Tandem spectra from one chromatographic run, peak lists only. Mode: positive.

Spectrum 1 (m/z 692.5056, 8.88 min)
very strong:
692.499 552.504 551.500
strong:
689.505 553.498 549.491 427.258 391.283 352.234 351.236 335.224 275.050 240.249 184.069

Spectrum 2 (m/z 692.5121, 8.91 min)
very strong:
552.514 551.508
strong:
689.638 676.107 551.568 407.280 395.343 345.252 293.205 282.300 239.228 238.116 184.075 164.927

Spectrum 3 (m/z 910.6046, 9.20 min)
very strong:
577.521 575.503 162.075
strong:
910.616 908.582 578.522 576.512 311.266
medium:
740.519 579.537 577.634 575.643 339.286 334.097

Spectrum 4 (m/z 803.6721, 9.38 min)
very strong:
184.072
strong:
406.296 264.261
medium:
803.669 475.328 449.217 363.259 347.177 321.243 265.147 185.084 164.879 164.185 155.106

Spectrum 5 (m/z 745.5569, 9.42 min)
very strong:
604.529 603.532
strong:
743.443 742.500 605.547 477.412 433.195 361.308 265.251 185.066 184.074 164.036 140.117 109.098

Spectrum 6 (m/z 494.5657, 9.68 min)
very strong:
494.564
medium:
413.309 412.222 357.333 270.315 238.947 184.072 178.168 137.098
weak:
374.935 202.169 167.034 136.037 99.057

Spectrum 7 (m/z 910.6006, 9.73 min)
very strong:
577.517
strong:
578.527 576.510 575.498 162.074
medium:
910.592 908.570 740.517 579.523 576.636 340.309 313.273 264.274 95.087

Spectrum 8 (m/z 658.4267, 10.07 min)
very strong:
658.428
strong:
598.404 374.159 321.169 310.168 292.157 274.139 260.165 248.138
medium:
511.422 353.204 323.203 322.288 275.204

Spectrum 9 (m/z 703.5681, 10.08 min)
very strong:
184.071
medium:
564.499 563.502 462.237 391.276 339.356 333.373 323.110 298.929 259.203 233.135 185.073 124.997 118.047

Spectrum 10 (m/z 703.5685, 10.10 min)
very strong:
184.072
medium:
701.597 701.389 563.496 435.294 391.274 290.114 261.155 260.185 227.204 185.071 154.863 124.083 113.125

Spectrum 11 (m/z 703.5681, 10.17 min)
very strong:
184.073
strong:
283.259
medium:
632.415 563.483 502.346 356.222 318.021 297.107 265.238 212.096 209.113 185.077 124.999 86.091

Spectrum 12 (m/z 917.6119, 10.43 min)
very strong:
637.301 619.291 527.300 471.235 415.175
strong:
731.409 693.367 638.309 582.235 581.243 529.297 528.313 472.245 416.179

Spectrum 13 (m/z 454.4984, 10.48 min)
very strong:
436.499 436.470 419.368 316.176 257.251 254.280 227.260 226.251 177.162 148.980 139.107 139.072 123.107 99.039

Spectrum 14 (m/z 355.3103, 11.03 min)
very strong:
355.312
strong:
284.305 171.088 158.082
medium:
353.357 312.330 261.989 231.128 192.035 189.159 184.070 172.108 154.125 107.080

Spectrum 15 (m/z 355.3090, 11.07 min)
very strong:
355.310
strong:
290.098 171.092 158.086 122.101 106.063
medium:
353.145 310.312 291.223 220.158 186.106 177.116 157.100 119.086

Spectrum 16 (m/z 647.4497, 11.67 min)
very strong:
647.450
strong:
630.622 630.522 570.505 555.459 535.330 304.166 277.130 265.278 264.269 253.266 207.070 128.953 123.052

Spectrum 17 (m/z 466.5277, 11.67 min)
very strong:
466.531
strong:
464.507 313.176 270.339 270.293 259.129 212.232 201.164 131.088 124.119 123.112 101.065 98.056 95.089

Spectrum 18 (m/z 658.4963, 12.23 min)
very strong:
658.501 225.070
strong:
655.514 649.725 602.461 423.262 348.303 337.205 207.054 185.073 179.065
medium:
226.984 226.072 208.885

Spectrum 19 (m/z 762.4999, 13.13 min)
very strong:
762.503 184.070
medium:
760.562 759.563 748.306 720.440 625.525 578.532 489.355 437.196 203.143 186.075 185.985 167.978

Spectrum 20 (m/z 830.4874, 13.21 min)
very strong:
184.071
strong:
763.512 762.500
medium:
745.961 711.571 648.595 453.937 353.885 228.209 218.926 216.922 186.076 158.962 87.096

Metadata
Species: Pseudomonas aeruginosa
MS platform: maXis
Strain: PA14
Treatment: no bicarbonate (control)
Title: Bicarbonate and Pseudomonas 3D
